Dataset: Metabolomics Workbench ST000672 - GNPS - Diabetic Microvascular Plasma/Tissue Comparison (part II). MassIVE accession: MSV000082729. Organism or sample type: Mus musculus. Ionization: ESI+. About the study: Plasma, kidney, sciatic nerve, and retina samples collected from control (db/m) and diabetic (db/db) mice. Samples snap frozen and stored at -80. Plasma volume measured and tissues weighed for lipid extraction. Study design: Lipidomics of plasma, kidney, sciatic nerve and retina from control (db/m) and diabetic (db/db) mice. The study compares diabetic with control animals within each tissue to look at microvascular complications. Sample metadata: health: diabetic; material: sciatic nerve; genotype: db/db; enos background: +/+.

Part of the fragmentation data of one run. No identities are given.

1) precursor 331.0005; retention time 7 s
mz,intensity
88.109,19
91.051,33
92.054,19
98.979,53
149.016,40
150.020,35
174.983,9
176.981,24
205.076,13
206.081,23
240.059,5
252.987,26
272.149,8
314.135,100

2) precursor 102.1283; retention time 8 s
mz,intensity
60.045,100
60.081,59

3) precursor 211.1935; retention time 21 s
mz,intensity
88.109,100

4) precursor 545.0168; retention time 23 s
mz,intensity
123.116,15
135.001,47
217.012,15
217.083,28
222.927,15
293.132,11
299.011,100
402.929,7
424.883,20
463.011,32
472.305,7
484.941,15
528.395,30
545.018,79

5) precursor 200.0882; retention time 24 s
mz,intensity
54.988,12
98.977,100
113.073,5
140.002,31
140.070,6
142.107,4
158.996,10
159.027,5
159.034,11
183.102,6
183.141,6
200.089,97

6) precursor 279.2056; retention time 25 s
mz,intensity
98.976,33
123.117,8
140.070,3
149.024,12
158.996,18
159.032,19
178.123,4
201.048,11
206.117,32
219.020,3
219.056,6
219.089,5
262.175,3
279.205,100

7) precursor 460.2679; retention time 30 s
mz,intensity
74.099,12
117.071,1
119.087,20
133.060,1
135.080,6
281.127,2
281.141,1
387.178,8
387.209,2
415.211,28
460.269,100

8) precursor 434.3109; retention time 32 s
mz,intensity
59.062,9
105.069,1
119.087,5
120.090,3
121.091,1
135.080,3
136.083,1
137.084,1
283.147,1
376.263,2
388.194,1
389.184,5
417.219,19
434.313,100

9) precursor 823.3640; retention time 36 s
mz,intensity
409.162,29
437.194,100
823.366,29

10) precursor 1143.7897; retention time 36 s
mz,intensity
376.261,65
393.287,100
751.511,30
768.538,93
1143.789,25

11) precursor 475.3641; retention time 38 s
mz,intensity
100.113,5
302.185,2
376.260,68
475.364,100

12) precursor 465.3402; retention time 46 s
mz,intensity
59.063,1
74.099,8
88.115,10
89.118,2
171.133,1
300.977,1
366.209,2
385.292,10
392.233,1
392.266,5
405.097,1
465.344,100

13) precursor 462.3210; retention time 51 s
mz,intensity
59.062,2
147.067,3
315.078,2
325.036,2
341.016,7
363.311,6
365.294,3
365.305,4
403.246,6
421.200,4
429.088,5
445.106,11
445.221,12
462.319,100

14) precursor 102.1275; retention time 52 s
mz,intensity
58.069,2
60.048,42
60.084,25
102.129,100

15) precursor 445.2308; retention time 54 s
mz,intensity
59.064,12
102.131,6
202.960,4
220.971,7
296.993,3
316.181,4
333.099,12
364.942,5
384.997,3
385.116,2
427.304,5
428.302,3
428.318,3
445.234,100

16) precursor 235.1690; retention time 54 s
mz,intensity
151.062,24
151.076,16
165.098,25
179.107,100
193.155,9
218.113,68

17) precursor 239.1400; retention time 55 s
mz,intensity
55.062,1
105.036,15
107.086,6
127.050,14
127.080,14
155.049,15
163.077,29
169.099,5
170.082,5
180.980,22
197.088,4
221.182,8
222.153,3
239.138,100

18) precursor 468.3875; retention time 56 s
mz,intensity
86.100,3
89.062,7
104.109,8
125.000,17
133.088,9
184.073,100
230.245,6
283.178,30
409.234,39
450.283,7
450.303,28
451.371,13
468.389,83

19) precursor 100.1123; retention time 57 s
mz,intensity
53.044,5
55.057,100
58.071,4
83.087,75
100.114,84

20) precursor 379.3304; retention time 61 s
mz,intensity
123.118,10
154.931,7
170.118,5
195.177,4
198.952,3
214.955,24
236.173,8
256.964,4
257.004,4
258.956,9
306.240,15
319.003,6
361.193,7
379.333,100

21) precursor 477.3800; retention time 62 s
mz,intensity
88.113,1
102.129,24
336.244,1
336.260,4
394.222,3
477.380,100

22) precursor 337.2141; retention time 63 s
mz,intensity
59.064,100
172.954,11
216.946,12
254.152,7
256.958,18
276.886,3

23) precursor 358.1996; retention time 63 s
mz,intensity
149.017,3
149.032,5
165.064,7
228.092,6
256.966,81
299.222,3
313.144,7
341.093,100
358.202,45

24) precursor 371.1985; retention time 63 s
mz,intensity
59.063,87
85.034,13
88.111,11
129.050,27
268.266,100
268.291,8
312.223,17
371.198,73

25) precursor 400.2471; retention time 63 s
mz,intensity
85.029,12
88.113,100
271.155,20
339.983,6
382.298,5
383.278,8
400.247,44

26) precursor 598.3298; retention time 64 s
mz,intensity
88.112,16
274.270,5
494.112,3
598.323,100

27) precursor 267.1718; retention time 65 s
mz,intensity
80.974,7
98.986,100
155.045,27
211.110,30
211.141,7
225.091,5
249.124,4
267.168,78

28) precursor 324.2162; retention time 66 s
mz,intensity
57.072,3
88.112,3
149.023,27
149.040,4
205.078,3
205.092,7
205.099,7
223.112,5
237.133,5
271.210,3
279.164,28
282.182,7
289.225,4
324.213,100

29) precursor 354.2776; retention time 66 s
mz,intensity
59.063,13
88.114,100
319.218,5
354.276,79

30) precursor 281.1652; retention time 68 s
mz,intensity
57.074,6
58.079,3
65.042,3
93.036,4
121.029,5
138.034,6
149.023,54
150.027,75
151.029,100
196.113,4
206.089,6
207.089,7
245.215,3
281.164,36

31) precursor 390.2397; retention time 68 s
mz,intensity
57.069,2
57.074,8
88.117,4
306.181,44
307.169,11
307.212,2
355.293,12
355.301,5
373.288,7
390.241,100

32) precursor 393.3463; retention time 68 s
mz,intensity
293.186,3
302.187,5
375.063,3
376.260,100
393.345,21

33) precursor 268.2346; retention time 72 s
mz,intensity
98.986,17
121.108,9
137.136,19
143.159,21
152.110,11
167.156,15
173.135,25
175.148,17
191.180,60
209.169,22
233.188,23
250.145,11
251.200,100
268.235,35

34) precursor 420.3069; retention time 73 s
mz,intensity
88.109,10
312.998,24
325.029,4
325.047,27
343.045,8
361.233,87
379.172,3
385.146,3
385.272,5
420.308,100

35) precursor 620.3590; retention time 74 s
mz,intensity
88.115,11
88.125,3
230.248,10
491.275,15
523.408,17
525.222,8
540.443,48
558.266,27
620.357,100

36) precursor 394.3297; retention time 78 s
mz,intensity
127.085,5
195.126,5
209.128,7
227.200,6
294.198,4
303.196,4
311.151,3
321.265,3
335.225,4
376.238,7
376.272,3
377.263,88
377.311,3
394.333,100

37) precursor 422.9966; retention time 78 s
mz,intensity
88.113,41
405.235,100

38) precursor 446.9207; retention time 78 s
mz,intensity
387.253,100
388.249,64
388.267,29

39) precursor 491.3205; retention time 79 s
mz,intensity
166.065,2
184.068,13
491.322,100

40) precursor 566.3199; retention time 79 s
mz,intensity
104.106,17
146.978,15
146.989,11
200.055,3
383.261,4
415.194,19
505.189,23
505.207,100
506.332,10
507.217,5
507.244,90
507.267,60
564.507,24

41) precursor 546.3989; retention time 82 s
mz,intensity
133.084,5
184.073,19
247.204,4
291.234,5
333.058,3
343.194,6
403.235,6
411.111,3
459.245,4
485.200,4
487.235,4
529.186,12
529.370,33
546.398,100

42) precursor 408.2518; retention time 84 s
mz,intensity
88.113,56
149.024,66
172.116,46
223.066,13
224.071,8
225.062,8
279.152,11
283.051,13
321.149,8
335.273,12
391.274,7
391.312,13
391.342,11
408.252,100

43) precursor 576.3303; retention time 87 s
mz,intensity
88.113,26
283.178,1
313.267,2
455.186,16
459.249,2
479.189,3
479.392,6
496.422,14
514.221,1
516.101,2
516.240,11
518.321,8
559.390,1
576.328,100

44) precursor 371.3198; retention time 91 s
mz,intensity
59.064,100
85.030,9
129.058,17
227.125,15
228.135,23
270.164,8

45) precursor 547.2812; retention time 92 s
mz,intensity
104.103,12
119.088,5
125.002,6
184.076,36
529.328,46
530.191,35
530.376,35
545.689,18
547.284,100

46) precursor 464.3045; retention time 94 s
mz,intensity
171.136,3
290.285,3
291.290,3
292.271,2
292.291,7
308.294,6
309.297,1
310.304,2
431.076,5
446.261,1
446.296,15
464.302,100

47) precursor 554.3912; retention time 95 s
mz,intensity
184.073,13
478.329,7
496.339,100
554.394,14

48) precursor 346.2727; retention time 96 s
mz,intensity
91.056,2
98.986,20
117.070,2
119.084,2
174.988,3
174.997,4
176.989,7
253.001,14
329.008,40
329.078,2
329.095,1
346.272,100

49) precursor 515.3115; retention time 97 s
mz,intensity
88.114,2
104.111,3
124.998,2
359.183,2
367.142,2
478.328,8
485.773,12
515.314,100

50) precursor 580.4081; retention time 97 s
mz,intensity
184.073,35
504.348,3
522.353,100
580.402,13

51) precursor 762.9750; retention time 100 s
mz,intensity
104.107,6
184.073,15
459.255,9
469.289,6
478.337,17
496.335,19
497.331,14
502.291,8
518.318,19
519.331,12
522.349,7
544.333,18
616.176,43
762.978,100

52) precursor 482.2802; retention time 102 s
mz,intensity
283.175,3
339.289,19
340.295,14
341.295,100
464.307,7

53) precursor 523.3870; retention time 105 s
mz,intensity
86.099,4
104.108,17
105.111,4
125.000,7
184.074,100
185.076,29
340.295,5
505.347,49
521.692,4

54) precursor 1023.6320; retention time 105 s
mz,intensity
485.262,11
544.336,100
1023.635,78

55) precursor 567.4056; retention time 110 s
mz,intensity
88.112,8
308.296,5
339.276,7
339.294,23
462.301,21
473.180,3
473.200,5
480.307,100
507.155,4
507.217,4
522.350,6
534.238,7
549.410,5
567.409,65

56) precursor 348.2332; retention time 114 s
mz,intensity
91.059,5
98.987,12
113.063,5
119.085,100
176.986,10
254.997,5
313.276,4
330.999,5
331.205,26

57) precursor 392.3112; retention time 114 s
mz,intensity
149.026,11
150.028,8
221.173,3
236.152,2
250.171,1
262.177,18
271.936,4
276.192,12
280.160,2
290.213,2
332.003,1
357.183,2
374.306,12
392.311,100

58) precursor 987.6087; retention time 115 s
mz,intensity
339.298,38
367.285,43
462.295,25
480.285,32
480.309,100
480.338,13
480.368,17
492.346,10
508.298,71
510.326,10
510.359,29
532.335,13
927.464,10
927.503,14

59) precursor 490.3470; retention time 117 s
mz,intensity
59.064,11
100.112,11
185.072,2
310.303,5
310.318,1
327.289,2
370.148,1
391.274,1
407.212,2
430.175,1
430.198,1
455.337,9
490.346,100

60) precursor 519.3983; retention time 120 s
mz,intensity
88.113,24
104.113,7
459.203,34
459.230,10
459.248,45
460.233,10
460.250,51
460.270,15
519.396,100
